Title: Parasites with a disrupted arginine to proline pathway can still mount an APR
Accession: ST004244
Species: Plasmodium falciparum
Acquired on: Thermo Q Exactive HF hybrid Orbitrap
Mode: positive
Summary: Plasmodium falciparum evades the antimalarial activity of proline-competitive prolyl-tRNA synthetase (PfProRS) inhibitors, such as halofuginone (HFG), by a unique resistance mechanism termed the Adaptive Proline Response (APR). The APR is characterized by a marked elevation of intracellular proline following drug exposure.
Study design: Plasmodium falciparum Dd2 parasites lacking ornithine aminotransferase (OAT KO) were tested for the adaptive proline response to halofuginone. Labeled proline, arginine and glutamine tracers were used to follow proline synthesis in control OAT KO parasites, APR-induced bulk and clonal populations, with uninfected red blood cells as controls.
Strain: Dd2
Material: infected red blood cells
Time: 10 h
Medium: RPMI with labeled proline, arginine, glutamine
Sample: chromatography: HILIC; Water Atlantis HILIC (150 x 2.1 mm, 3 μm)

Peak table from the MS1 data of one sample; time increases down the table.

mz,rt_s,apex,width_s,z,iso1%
184.079,680,1.1e6,2,-,-
199.189,680,8.4e5,26,-,-
163.133,680,6.1e5,23,-,-
184.081,680,5.6e5,3,-,-
184.081,680,5.5e5,1,-,-
196.170,680,4.0e6,3,-,-
141.000,680,1.1e6,4,-,-
194.154,680,4.6e5,42,-,-
184.069,681,1.5e6,7,-,-
100.076,682,3.7e6,4,-,-
125.986,682,1.8e6,3,-,-
125.000,682,4.0e5,3,-,-
118.065,682,7.9e5,18,-,-
84.081,682,4.1e5,12,-,-
146.162,682,5.5e5,3,-,-
72.081,683,8.2e5,3,1,5
100.076,683,3.7e6,2,-,-
141.000,683,1.1e6,3,-,-
74.096,684,1.2e6,4,-,-
84.081,684,5.3e5,3,-,-
130.086,685,6.4e5,6,-,-
129.139,686,3.7e6,1,-,-
196.170,686,4.0e6,2,-,-
187.225,686,1.6e6,4,-,-
172.133,686,7.6e5,7,-,-
184.069,686,7.0e5,4,-,-
146.168,686,5.3e5,2,-,-
185.070,686,4.1e5,1,-,-
130.159,686,7.8e5,18,1,11
84.081,686,4.0e5,2,-,-
158.027,687,3.0e6,1,-,-
72.081,688,7.7e5,3,-,-
100.076,688,3.6e6,3,-,-
125.986,688,1.7e6,4,-,-
147.162,688,8.1e5,1,-,-
167.013,688,6.9e5,13,-,-
74.096,689,1.2e6,3,-,-
206.055,689,3.6e6,3,-,-
147.162,689,8.8e5,3,-,-
172.133,689,8.4e5,3,-,-
141.000,690,9.7e5,1,-,-
158.027,690,3.0e6,5,-,-
216.085,690,2.1e6,12,-,-
231.116,690,1.3e6,63,-,-
118.065,690,8.1e5,5,-,-
100.076,691,3.8e6,3,-,-
124.087,691,5.4e5,2,-,-
141.000,691,1.0e6,2,-,-
179.128,692,3.9e6,1,-,-
74.096,692,1.2e6,3,-,-
72.081,692,7.3e5,2,-,-
187.225,692,1.5e6,4,-,-
199.189,692,6.1e5,1,1,11
158.027,692,2.2e6,1,-,-
130.159,692,7.8e5,2,-,-
129.139,693,4.0e6,2,-,-
118.086,693,1.3e6,3,-,-
172.133,693,8.5e5,4,-,-
118.066,693,6.8e5,1,-,-
124.087,693,5.7e5,12,-,-
252.163,693,5.4e5,3,2,27
112.112,693,1.1e6,5,-,-
141.000,693,8.2e5,1,-,-
196.170,694,4.1e6,4,-,-
129.139,694,3.8e6,2,-,-
206.055,694,2.2e6,1,-,-
84.960,694,7.0e5,19,-,-
216.085,694,1.6e6,3,-,-
118.086,694,1.3e6,2,-,-
358.252,694,1.2e6,6,-,-
72.081,694,8.2e5,3,-,-
158.027,694,2.7e6,4,-,-
100.076,695,3.6e6,1,-,-
179.630,696,2.5e6,6,-,-
141.000,696,1.0e6,3,-,-
172.133,696,8.0e5,1,-,-
125.986,696,1.7e6,6,-,-
118.086,696,1.2e6,2,-,-
147.162,696,8.6e5,4,-,-
167.013,696,7.0e5,3,-,-
100.076,697,3.4e6,1,-,-
187.225,697,1.5e6,2,-,-
74.096,697,1.2e6,5,-,-
187.225,698,1.5e6,3,-,-
100.076,698,3.6e6,1,-,-
130.159,698,8.0e5,6,-,-
129.139,698,3.8e6,2,-,-
489.114,698,2.9e6,5,1,17
125.986,698,1.8e6,2,-,-
279.093,698,1.5e6,60,-,-
118.086,698,1.2e6,2,-,-
172.133,698,8.6e5,3,-,-
147.162,698,8.2e5,2,-,-
102.128,698,4.1e5,16,-,-
163.133,698,6.4e5,6,-,-
74.096,699,1.2e6,2,-,-
196.170,699,4.1e6,4,-,-
100.076,699,3.8e6,4,-,-
72.081,699,7.4e5,2,-,-
216.085,700,2.0e6,2,-,-
